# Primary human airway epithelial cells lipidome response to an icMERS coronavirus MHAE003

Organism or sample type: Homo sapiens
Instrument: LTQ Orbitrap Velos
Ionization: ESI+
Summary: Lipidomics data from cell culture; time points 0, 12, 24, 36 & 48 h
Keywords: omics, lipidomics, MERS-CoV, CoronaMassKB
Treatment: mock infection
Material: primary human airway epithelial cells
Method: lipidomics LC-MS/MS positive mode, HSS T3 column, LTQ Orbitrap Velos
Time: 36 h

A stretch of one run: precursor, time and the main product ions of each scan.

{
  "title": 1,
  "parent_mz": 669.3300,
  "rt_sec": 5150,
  "ms2": [[538.8775, 43], [551.0396, 62], [552.8170, 1000], [611.1552, 66], [650.9229, 49], [651.7623, 66], [652.4534, 128]]
}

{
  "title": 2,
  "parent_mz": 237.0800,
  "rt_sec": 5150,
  "ms2": [[116.9678, 365], [195.0358, 1000], [237.0827, 117]]
}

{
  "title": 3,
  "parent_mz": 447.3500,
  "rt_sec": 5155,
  "ms2": [[126.9500, 62], [149.0231, 1000], [156.1144, 75], [168.9906, 89], [235.1416, 119], [277.9796, 58], [334.2208, 68], [361.0251, 136], [364.7826, 64]]
}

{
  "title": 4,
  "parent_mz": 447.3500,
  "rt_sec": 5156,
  "ms2": [[141.1310, 650], [149.0445, 71], [289.3213, 1000], [307.3178, 355], [387.4031, 86], [389.3456, 49], [429.5098, 294], [430.4592, 78], [431.2764, 215]]
}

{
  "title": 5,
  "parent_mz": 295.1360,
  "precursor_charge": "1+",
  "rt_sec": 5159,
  "ms2": [[138.1711, 147], [154.0823, 108], [155.1484, 151], [163.2004, 50], [178.1688, 252], [180.1827, 1000], [196.2388, 955], [199.1489, 51], [207.2336, 161], [209.1849, 109], [221.2682, 147], [225.2487, 45], [259.2179, 59], [263.2719, 45]]
}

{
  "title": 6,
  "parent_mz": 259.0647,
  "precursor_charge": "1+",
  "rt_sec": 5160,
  "ms2": [[109.1165, 116], [117.0368, 69], [121.1382, 89], [127.0111, 69], [133.1392, 165], [141.0680, 123], [163.1087, 129], [171.1969, 215], [174.0707, 281], [175.0811, 311], [188.0228, 147], [196.2417, 101], [199.2488, 1000], [217.1793, 543], [223.2674, 291], [242.2385, 922]]
}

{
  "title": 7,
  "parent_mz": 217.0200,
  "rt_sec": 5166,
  "ms2": [[109.1058, 43], [115.1566, 44], [143.0057, 49], [155.1955, 86], [156.1848, 220], [157.1486, 1000], [158.0791, 267], [161.0627, 79], [171.2088, 95], [173.0533, 328], [176.1736, 313], [176.8116, 66], [181.1235, 66], [182.0845, 42], [198.2122, 322], [199.2452, 798], [200.2317, 112], [208.2242, 43]]
}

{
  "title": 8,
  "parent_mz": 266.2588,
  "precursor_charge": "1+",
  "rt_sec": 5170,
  "ms2": [[152.1903, 378], [153.1657, 111], [167.2065, 1000], [168.0273, 103], [181.1425, 180], [206.0843, 142], [207.2210, 84], [248.3054, 500], [249.2877, 225]]
}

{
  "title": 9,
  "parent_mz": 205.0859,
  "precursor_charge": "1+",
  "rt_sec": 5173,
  "ms2": [[136.1285, 92], [147.1190, 74], [149.1860, 1000], [161.1864, 184], [163.2057, 880], [164.1684, 102], [199.1645, 94]]
}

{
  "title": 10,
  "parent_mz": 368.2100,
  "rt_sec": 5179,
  "ms2": [[132.1352, 1000]]
}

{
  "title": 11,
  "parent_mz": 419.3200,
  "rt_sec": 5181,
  "ms2": [[149.0231, 499], [360.8384, 1000]]
}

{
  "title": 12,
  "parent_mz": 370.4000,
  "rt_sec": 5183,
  "ms2": [[127.9966, 75], [134.0105, 49], [169.2067, 73], [191.1343, 60], [195.1132, 94], [209.1030, 54], [226.2336, 56], [227.2337, 217], [239.8232, 79], [258.0903, 98], [259.3207, 49], [268.3066, 57], [269.2750, 60], [280.3042, 105], [285.1849, 318], [286.2827, 239], [289.1948, 76], [295.1247, 54], [297.1036, 81], [298.3340, 85], [310.3715, 304], [311.3330, 175], [312.3363, 206], [313.3088, 90], [324.2630, 142], [329.3206, 160], [353.4056, 1000], [362.3862, 53]]
}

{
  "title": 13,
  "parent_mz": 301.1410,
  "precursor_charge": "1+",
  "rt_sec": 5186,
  "ms2": [[71.9811, 42], [140.0360, 138], [172.9630, 85], [177.1635, 151], [185.0817, 135], [199.1336, 127], [200.8946, 273], [227.2801, 234], [229.2923, 44], [259.2604, 185], [273.2802, 120], [282.2874, 174], [283.3356, 1000], [284.3021, 412], [291.9218, 128]]
}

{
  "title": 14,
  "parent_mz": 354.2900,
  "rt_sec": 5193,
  "ms2": [[103.1392, 1000], [175.1983, 559]]
}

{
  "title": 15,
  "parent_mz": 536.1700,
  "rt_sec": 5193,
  "ms2": [[149.0448, 389], [167.0553, 147], [221.0841, 77], [223.0634, 95], [239.0946, 61], [281.0510, 496], [299.0616, 1000], [320.9193, 87], [322.9148, 45], [341.0173, 66], [344.9763, 134], [358.8430, 45], [359.0282, 151], [415.0362, 525], [417.8568, 258], [451.8626, 67], [476.8699, 528], [503.1069, 88]]
}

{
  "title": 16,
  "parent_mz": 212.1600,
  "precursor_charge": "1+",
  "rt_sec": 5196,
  "ms2": [[126.1542, 525], [138.1502, 104], [139.1355, 391], [152.1901, 427], [153.1992, 744], [154.1328, 1000], [155.1081, 960], [155.8285, 135], [170.1640, 255], [194.1700, 840]]
}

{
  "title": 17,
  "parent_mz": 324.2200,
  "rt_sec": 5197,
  "ms2": [[99.1240, 86], [108.1392, 81], [138.1027, 110], [139.0587, 294], [143.1191, 111], [165.1737, 102], [178.2185, 68], [183.1688, 194], [184.2209, 100], [185.1898, 93], [208.0703, 152], [209.2098, 176], [212.1335, 107], [213.2092, 122], [221.1610, 69], [236.2274, 320], [238.2183, 251], [239.2160, 500], [240.1638, 125], [242.2529, 68], [243.2800, 120], [280.3310, 357], [281.2910, 148], [283.0454, 97], [305.3213, 385], [307.3273, 1000]]
}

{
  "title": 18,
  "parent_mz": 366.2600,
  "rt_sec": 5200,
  "ms2": [[92.9205, 161], [123.1172, 242], [139.8661, 157], [154.1201, 1000], [178.9053, 169], [179.9061, 201], [183.2134, 184], [231.2659, 193], [268.2995, 297], [281.1131, 200], [309.7606, 179], [348.2137, 310]]
}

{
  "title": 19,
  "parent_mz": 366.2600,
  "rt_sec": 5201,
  "ms2": [[154.1690, 375], [181.2103, 50], [194.2478, 111], [214.0920, 134], [217.8712, 61], [223.0100, 58], [236.0072, 116], [254.2033, 123], [263.9899, 215], [281.0071, 290], [281.6896, 106], [285.1078, 64], [294.3480, 383], [298.3289, 64], [302.3320, 99], [304.3641, 142], [306.3658, 906], [309.2968, 307], [320.9764, 293], [322.6661, 111], [323.6789, 94], [324.3766, 204], [325.0711, 99], [338.8296, 96], [349.3758, 1000], [350.2209, 102], [357.4419, 107]]
}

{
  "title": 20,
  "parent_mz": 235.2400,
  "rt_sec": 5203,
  "ms2": [[138.1604, 1000], [139.1361, 55], [165.1472, 176], [166.0018, 67], [175.2053, 347], [176.0205, 111], [193.0607, 997], [193.9146, 77], [218.2651, 262]]
}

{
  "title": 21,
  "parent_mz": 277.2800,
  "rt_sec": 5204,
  "ms2": [[132.1700, 1000], [165.1790, 59], [178.1274, 60], [193.0458, 45], [203.2263, 89], [217.2664, 147], [219.2671, 135], [231.2839, 89], [232.2679, 71], [235.2461, 146], [259.2263, 448]]
}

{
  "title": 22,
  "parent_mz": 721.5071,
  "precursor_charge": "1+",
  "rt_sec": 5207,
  "ms2": [[184.1653, 476], [386.4001, 102], [563.7489, 118], [574.8037, 145], [576.8344, 97], [580.7708, 239], [595.5677, 611], [597.7379, 252], [605.5419, 138], [616.2551, 105], [635.8463, 228], [636.6177, 240], [637.3560, 102], [645.6989, 166], [660.8346, 213], [661.6857, 370], [662.6949, 177], [663.6696, 120], [664.6907, 202], [675.7015, 214], [677.4777, 260], [678.5819, 97], [679.7844, 121], [686.0974, 120], [702.8485, 292], [703.8612, 1000], [704.8171, 475], [712.6962, 128]]
}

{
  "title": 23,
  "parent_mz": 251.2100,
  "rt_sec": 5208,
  "ms2": [[81.0552, 53], [108.0395, 66], [124.1366, 908], [126.1614, 124], [132.1504, 96], [140.1545, 147], [148.9635, 81], [151.1943, 79], [152.1739, 255], [153.1764, 636], [167.1331, 72], [191.2160, 1000], [192.1348, 310], [195.1664, 234]]
}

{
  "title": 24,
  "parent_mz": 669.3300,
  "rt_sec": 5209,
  "ms2": [[538.7525, 47], [551.0007, 77], [552.8541, 1000], [609.8160, 54], [611.0984, 104], [651.0695, 68], [651.7925, 75], [652.6055, 119]]
}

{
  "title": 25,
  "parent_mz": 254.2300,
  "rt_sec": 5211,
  "ms2": [[138.1455, 553], [142.1800, 43], [155.1926, 72], [196.2311, 1000], [197.2382, 512], [198.1177, 52], [210.1874, 52], [211.2242, 66], [212.2039, 124], [237.2870, 487]]
}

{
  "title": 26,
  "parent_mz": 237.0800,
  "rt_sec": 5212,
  "ms2": [[116.9680, 357], [195.0360, 1000], [237.0829, 120]]
}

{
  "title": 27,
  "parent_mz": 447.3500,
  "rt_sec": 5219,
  "ms2": [[141.0858, 627], [149.1429, 65], [235.2026, 66], [289.1893, 1000], [307.2908, 331], [387.3900, 41], [389.3741, 62], [429.5064, 255], [431.3147, 198]]
}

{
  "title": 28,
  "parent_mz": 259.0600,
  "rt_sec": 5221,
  "ms2": [[133.1595, 41], [138.1729, 68], [144.0861, 52], [159.0670, 46], [161.1565, 55], [162.1941, 1000], [173.1666, 55], [177.2296, 44], [185.1273, 505], [199.2444, 351], [200.1123, 121], [215.1548, 82], [216.1430, 137], [217.2087, 256], [229.2161, 133], [231.2699, 178], [241.2783, 535], [242.2534, 109]]
}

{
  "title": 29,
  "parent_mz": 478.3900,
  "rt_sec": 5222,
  "ms2": [[102.1277, 44], [167.9938, 48], [304.9034, 156], [322.9142, 330], [360.8387, 242], [418.8533, 53], [419.8522, 1000], [437.8615, 48], [478.3888, 60]]
}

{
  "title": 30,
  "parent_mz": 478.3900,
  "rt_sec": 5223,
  "ms2": [[172.8029, 77], [334.1995, 89], [344.2885, 102], [347.2173, 87], [357.3800, 103], [359.8074, 106], [361.0100, 292], [361.8675, 143], [376.3857, 127], [379.4039, 177], [393.4306, 471], [394.2646, 142], [404.3618, 83], [415.4764, 155], [418.3994, 362], [419.1327, 423], [420.2440, 524], [421.3055, 362], [433.4401, 363], [436.4621, 221], [437.3740, 127], [440.9892, 91], [442.4236, 226], [443.4820, 250], [447.9457, 200], [461.4257, 1000], [462.5399, 121], [470.0480, 168]]
}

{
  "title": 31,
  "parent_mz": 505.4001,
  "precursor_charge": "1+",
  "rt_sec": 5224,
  "ms2": [[174.1914, 124], [175.1872, 73], [205.1111, 60], [281.3162, 70], [283.2328, 73], [319.3429, 67], [337.3937, 86], [343.3765, 90], [361.2016, 56], [362.2168, 60], [389.3427, 56], [403.3444, 63], [420.2395, 175], [421.1029, 151], [429.4615, 61], [431.3546, 92], [445.4550, 250], [446.7338, 177], [447.3706, 367], [448.3769, 178], [449.1142, 74], [459.6845, 115], [461.4958, 163], [462.2832, 89], [463.3712, 142], [469.4667, 140], [487.5442, 1000], [497.1801, 118]]
}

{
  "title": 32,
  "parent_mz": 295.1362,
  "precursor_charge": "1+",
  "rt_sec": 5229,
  "ms2": [[138.1648, 46], [141.1846, 43], [178.1725, 151], [179.1545, 61], [180.2103, 361], [181.2205, 445], [196.2199, 405], [207.1605, 51], [220.2640, 159], [221.2599, 46], [235.2622, 100], [253.1982, 84], [277.3016, 1000], [278.3439, 594]]
}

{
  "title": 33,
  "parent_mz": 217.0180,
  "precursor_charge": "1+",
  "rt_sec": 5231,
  "ms2": [[81.0327, 62], [114.1438, 277], [115.1497, 519], [123.1661, 65], [141.0925, 119], [143.0868, 463], [149.0050, 67], [158.1019, 1000], [159.0129, 639], [171.1797, 98], [172.1440, 353], [174.1798, 225], [175.1897, 635], [176.1918, 932], [177.1941, 75], [181.2275, 118]]
}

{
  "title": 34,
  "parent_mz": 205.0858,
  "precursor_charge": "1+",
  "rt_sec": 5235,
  "ms2": [[139.0864, 44], [145.1070, 73], [147.1597, 211], [149.1771, 1000], [160.8547, 44], [163.1403, 683], [164.2039, 117], [169.1598, 62], [178.1762, 53], [187.1751, 255], [188.1686, 111], [194.9990, 47]]
}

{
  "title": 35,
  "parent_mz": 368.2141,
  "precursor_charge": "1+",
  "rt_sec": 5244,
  "ms2": [[180.1917, 298], [199.0063, 118], [211.1238, 161], [226.0422, 161], [249.2209, 164], [250.2952, 156], [283.2068, 567], [284.0611, 415], [286.9511, 290], [290.3549, 117], [292.7111, 310], [294.3116, 122], [305.3344, 384], [309.3721, 504], [310.3473, 1000], [311.3148, 167], [320.3694, 131], [325.4045, 190], [326.3442, 285], [333.3784, 164], [335.7567, 153], [341.2115, 94], [349.4206, 639], [352.0717, 125]]
}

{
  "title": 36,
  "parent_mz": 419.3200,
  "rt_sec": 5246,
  "ms2": [[127.1430, 605], [149.0654, 116], [275.2415, 1000], [293.2805, 260], [359.3545, 99], [361.0514, 90], [363.3134, 72], [401.4322, 298]]
}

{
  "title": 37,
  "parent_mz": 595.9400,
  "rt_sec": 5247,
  "ms2": [[108.0442, 295], [112.0972, 171], [121.0281, 467], [174.0942, 193], [213.0540, 1000], [409.1049, 826], [410.1079, 318], [419.8539, 282], [478.8604, 301], [503.1009, 186], [528.4020, 192], [585.5724, 232]]
}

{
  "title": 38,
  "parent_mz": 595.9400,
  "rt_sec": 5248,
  "ms2": [[310.3528, 59], [420.0170, 104], [478.5416, 73], [479.1659, 92], [492.2649, 69], [494.3670, 43], [511.1085, 141], [518.7256, 42], [533.6140, 42], [534.7834, 102], [535.9846, 1000], [537.4197, 154], [538.1512, 293], [549.6456, 42], [551.5173, 67], [552.5862, 44], [553.5545, 41], [560.5432, 66], [566.1021, 67], [577.8019, 595], [578.6975, 318], [579.5883, 151], [588.0083, 44]]
}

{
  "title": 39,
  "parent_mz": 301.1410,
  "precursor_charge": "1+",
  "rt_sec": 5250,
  "ms2": [[99.1024, 44], [171.0423, 41], [178.8027, 71], [197.1768, 54], [198.8414, 63], [205.2161, 59], [217.2598, 141], [244.2984, 295], [245.2121, 219], [257.8421, 56], [259.0748, 127], [263.2190, 107], [265.1297, 90], [283.2950, 1000], [284.2663, 99]]
}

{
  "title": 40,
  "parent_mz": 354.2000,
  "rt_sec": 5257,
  "ms2": [[103.1174, 1000], [175.1444, 550], [337.3705, 316]]
}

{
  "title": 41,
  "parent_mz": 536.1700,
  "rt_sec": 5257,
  "ms2": [[149.0447, 377], [167.0551, 151], [221.0837, 85], [223.0631, 93], [239.0944, 54], [281.0508, 511], [299.0613, 1000], [320.9190, 75], [341.0169, 66], [344.9758, 112], [358.8430, 42], [359.0279, 148], [415.0359, 514], [417.8562, 219], [434.8591, 45], [451.8626, 73], [476.8696, 506], [503.1062, 82]]
}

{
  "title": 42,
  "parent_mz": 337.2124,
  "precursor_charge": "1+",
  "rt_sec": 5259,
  "ms2": [[169.1520, 43], [197.0345, 51], [237.1733, 41], [252.1651, 52], [253.1587, 84], [259.3163, 56], [263.2510, 56], [264.2263, 40], [265.2540, 43], [276.3206, 42], [277.2806, 169], [278.2399, 67], [279.2614, 75], [280.3522, 80], [283.2703, 51], [301.3713, 69], [307.3096, 61], [319.2867, 1000], [320.3612, 160]]
}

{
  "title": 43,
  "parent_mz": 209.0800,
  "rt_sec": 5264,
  "ms2": [[149.0355, 742], [152.1985, 255], [166.9707, 457], [191.0875, 1000]]
}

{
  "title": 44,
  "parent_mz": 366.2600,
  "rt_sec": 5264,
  "ms2": [[90.1174, 182], [154.1203, 1000], [170.8195, 221], [172.1889, 165], [268.3008, 441], [280.1510, 204], [348.2184, 359], [348.2904, 167]]
}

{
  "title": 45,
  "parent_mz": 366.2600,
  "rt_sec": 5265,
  "ms2": [[138.0895, 55], [225.2202, 63], [240.2763, 78], [269.0872, 58], [281.1025, 140], [282.0622, 131], [286.2289, 43], [291.7013, 45], [293.7204, 158], [294.3611, 45], [304.1386, 55], [306.3195, 435], [307.3418, 93], [309.2565, 117], [320.6710, 114], [321.6568, 74], [322.3210, 44], [323.2715, 44], [324.3019, 144], [330.3657, 70], [331.3989, 150], [348.3142, 1000], [349.2719, 749], [350.1566, 48]]
}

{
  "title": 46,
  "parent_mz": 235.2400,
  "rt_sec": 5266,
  "ms2": [[118.8502, 304], [132.1758, 671], [149.1371, 78], [153.1710, 610], [163.1458, 70], [165.0487, 170], [175.1828, 500], [178.2014, 1000], [178.9091, 266], [180.0681, 58], [193.2336, 1000], [194.0535, 74]]
}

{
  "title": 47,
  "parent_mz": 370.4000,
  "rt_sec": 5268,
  "ms2": [[128.0050, 54], [187.2173, 80], [198.1588, 43], [227.2117, 202], [234.1482, 55], [236.7596, 57], [238.1700, 105], [242.1991, 96], [265.2464, 59], [269.3322, 73], [285.1785, 430], [286.3162, 45], [289.2785, 133], [293.3073, 69], [295.3475, 82], [307.1963, 69], [311.3489, 120], [312.2505, 251], [325.2604, 86], [326.2889, 117], [329.0536, 525], [330.2603, 46], [335.3766, 108], [336.3978, 135], [342.3757, 136], [353.4252, 1000]]
}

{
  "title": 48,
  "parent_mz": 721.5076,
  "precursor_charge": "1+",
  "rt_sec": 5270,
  "ms2": [[184.1333, 547], [465.7439, 125], [533.6104, 189], [559.3666, 123], [562.7173, 101], [580.8531, 116], [595.6539, 257], [596.5656, 115], [597.7245, 102], [601.2422, 100], [606.8115, 195], [618.1920, 98], [636.1785, 334], [637.2720, 356], [644.7100, 106], [661.0795, 731], [661.7513, 354], [662.4272, 490], [663.4026, 243], [664.3491, 107], [677.2816, 272], [678.8876, 130], [679.8361, 140], [686.0568, 179], [702.8199, 503], [703.8423, 1000], [704.9879, 245], [713.3098, 121]]
}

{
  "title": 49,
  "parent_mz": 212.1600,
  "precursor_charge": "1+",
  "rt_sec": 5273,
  "ms2": [[100.1311, 441], [138.0003, 67], [152.1969, 837], [156.1062, 141], [170.0228, 346], [170.8093, 47], [181.0812, 45], [194.1877, 1000], [195.2186, 491]]
}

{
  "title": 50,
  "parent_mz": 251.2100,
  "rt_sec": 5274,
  "ms2": [[124.1449, 135], [132.1729, 43], [133.1604, 67], [154.1577, 1000], [192.0954, 44], [233.2684, 275], [234.2377, 215]]
}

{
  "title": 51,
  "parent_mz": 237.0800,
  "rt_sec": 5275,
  "ms2": [[116.9681, 362], [195.0362, 1000], [237.0833, 116]]
}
